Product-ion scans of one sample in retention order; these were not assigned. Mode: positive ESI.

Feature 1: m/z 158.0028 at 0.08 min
#MZ,RA
55.935,31
78.997,91
97.008,395
106.992,483
125.002,1000
128.951,34
158.003,22

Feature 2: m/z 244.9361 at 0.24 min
#MZ,RA
96.922,66
100.076,40
108.949,25
112.112,20
112.896,1000
114.893,33
116.891,59
129.139,27
134.019,104
171.149,23
186.943,78
203.052,162

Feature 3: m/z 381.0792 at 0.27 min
#MZ,RA
94.929,17
96.922,43
112.896,783
114.893,188
116.891,32
156.042,25
162.050,41
165.967,65
166.084,92
178.024,87
181.962,30
182.058,70
193.997,30
212.841,62
225.014,87
229.980,39
245.954,37
249.061,37
269.038,50
297.092,36
313.064,156
381.079,1000

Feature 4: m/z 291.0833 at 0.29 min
#MZ,RA
70.065,27
112.896,21
122.924,854
144.102,34
159.028,49
160.133,34
206.886,34
208.014,119
291.083,1000

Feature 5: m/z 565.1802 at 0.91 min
#MZ,RA
198.989,31
225.005,22
243.015,80
269.030,186
275.109,28
297.091,67
313.056,1000
314.060,51
565.178,137

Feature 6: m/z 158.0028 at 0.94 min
#MZ,RA
55.935,45
56.965,80
69.070,21
70.065,25
72.081,21
78.997,74
84.081,31
84.960,26
97.008,397
97.065,21
106.992,421
111.968,21
112.076,37
112.112,45
115.047,71
116.071,33
124.053,31
125.002,1000
128.951,47
130.065,23
135.945,27
140.107,169
146.961,29

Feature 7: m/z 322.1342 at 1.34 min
#MZ,RA
70.065,26
72.081,27
84.080,30
84.959,31
86.096,25
124.076,96
130.086,29
136.076,107
140.068,22
163.028,82
164.071,1000
165.073,26
181.038,25
181.097,68
182.081,817
183.083,28
189.043,54
193.064,27
207.055,120
208.056,21
233.070,154
251.080,68
261.129,33
262.132,24
263.135,153
264.137,22
277.095,164
278.097,28
299.089,23
303.141,700
304.144,191
322.134,606

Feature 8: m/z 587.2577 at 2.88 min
#MZ,RA
100.991,28
119.002,34
145.017,49
163.028,200
181.038,31
189.043,176
207.054,350
233.069,617
251.080,272
259.085,65
271.130,26
277.095,503
303.111,86
321.122,148
347.138,73
365.149,65
391.163,33
409.174,37
453.200,40
497.227,97
541.253,1000
542.255,97

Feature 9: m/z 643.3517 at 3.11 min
#MZ,RA
70.065,9
164.070,13
182.081,5
207.043,10
525.287,11
526.292,43
527.297,18
583.294,15
584.297,88
585.301,48
643.357,1000

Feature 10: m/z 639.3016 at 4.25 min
#MZ,RA
89.060,66
124.076,54
133.086,36
209.128,40
257.128,24
273.159,58
275.137,26
284.152,26
285.123,22
289.153,28
301.154,1000
302.157,71
303.134,56
321.144,40
328.141,71
329.149,93
339.156,30
355.165,22
401.170,46
413.170,49
429.165,334
430.169,35
431.181,102

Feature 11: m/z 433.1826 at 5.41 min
#MZ,RA
133.065,122
134.068,65
351.128,61
369.140,85
378.146,61
387.151,650
387.653,46
388.154,58
405.162,1000
406.165,91
410.166,25
423.172,99
428.177,53

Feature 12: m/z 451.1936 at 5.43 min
#MZ,RA
81.069,34
95.084,24
351.127,49
369.141,41
387.151,332
388.154,28
405.162,1000
406.165,76
410.167,55
423.173,109
428.179,161
446.190,51

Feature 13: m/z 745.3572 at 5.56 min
#MZ,RA
89.059,37
93.069,27
107.084,30
133.086,22
149.133,61
232.979,56
250.989,78
351.130,58
351.177,42
357.147,23
369.140,79
387.151,661
388.155,52
405.162,1000
406.166,70
411.199,154
423.172,98
447.186,32
583.349,95
601.360,88

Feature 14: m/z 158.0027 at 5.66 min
#MZ,RA
78.997,68
97.008,386
102.091,23
106.992,431
112.112,25
125.002,1000
148.019,20

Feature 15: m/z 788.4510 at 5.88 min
#MZ,RA
71.086,25
79.054,20
81.070,27
87.044,32
89.060,82
95.049,28
95.086,32
120.966,113
133.086,43
145.998,44
164.008,29
176.992,27
195.003,81
269.211,32
299.257,287
300.260,22
307.205,20
339.250,31
401.207,287
402.210,21
419.217,1000
420.222,68
462.259,748
463.262,61

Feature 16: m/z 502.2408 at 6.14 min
#MZ,RA
89.060,38
379.159,86
397.172,142
415.183,912
416.186,66
433.193,1000
434.197,72
438.198,63
451.204,94
456.209,98

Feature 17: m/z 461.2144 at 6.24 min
#MZ,RA
81.070,30
95.086,29
109.101,21
121.101,20
135.117,23
203.179,23
379.159,110
397.172,180
397.674,30
406.177,162
406.680,75
415.183,1000
415.684,54
416.186,97
433.193,1000
434.196,90
438.200,25
451.204,94
456.209,31

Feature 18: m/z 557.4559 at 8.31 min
#MZ,RA
55.055,141
57.070,116
67.055,422
69.070,282
71.086,91
79.054,129
81.070,581
83.086,217
89.060,94
91.054,95
93.070,235
95.086,1000
97.101,202
105.070,245
107.086,283
109.101,386
119.086,324
121.101,309
123.117,174
131.085,188
133.101,233
135.117,190
137.132,107
145.101,179
147.117,170
149.132,120
159.117,137
161.132,196
173.133,135
175.148,161
187.148,113
189.164,85
447.348,112
521.437,93
539.446,105
557.460,678

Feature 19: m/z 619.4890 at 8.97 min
#MZ,RA
59.050,29
81.070,27
89.060,34
95.086,30
109.101,27
337.235,86
338.239,44
339.251,1000
340.254,71
341.204,59
619.496,715

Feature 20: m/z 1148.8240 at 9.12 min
#MZ,RA
57.070,22
67.055,21
73.029,22
81.070,38
87.044,38
89.060,56
91.054,25
95.085,41
109.101,26
133.086,29
199.169,248
227.201,1000
228.205,39
255.232,246

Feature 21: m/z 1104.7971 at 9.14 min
#MZ,RA
57.070,26
89.060,39
95.086,29
133.086,20
199.169,202
227.201,1000
228.204,47
255.232,197

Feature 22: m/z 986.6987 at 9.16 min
#MZ,RA
57.070,33
67.054,28
71.086,29
81.070,31
87.044,35
89.060,50
95.086,53
109.101,25
133.085,26
171.138,68
199.133,40
199.169,159
227.201,1000
228.204,44
255.232,120
283.263,66
285.205,146
311.294,22

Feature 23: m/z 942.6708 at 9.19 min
#MZ,RA
57.070,38
71.086,26
81.070,30
89.060,40
95.085,35
109.101,23
171.138,62
199.133,25
199.169,130
227.201,1000
228.205,42
255.232,94
283.262,35
285.206,124

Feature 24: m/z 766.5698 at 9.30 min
#MZ,RA
57.070,25
71.086,20
95.085,26
171.138,101
199.169,114
227.201,1000
228.204,71
255.232,68
283.263,103
285.206,131

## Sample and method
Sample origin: Homo sapiens
Acquired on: Q Exactive
Study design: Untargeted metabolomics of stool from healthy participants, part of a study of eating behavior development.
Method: C18 RP-UHPLC, Q Exactive, positive mode
Clinical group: healthy
Material: stool
Extract: ethanol-water (9:1)
Project: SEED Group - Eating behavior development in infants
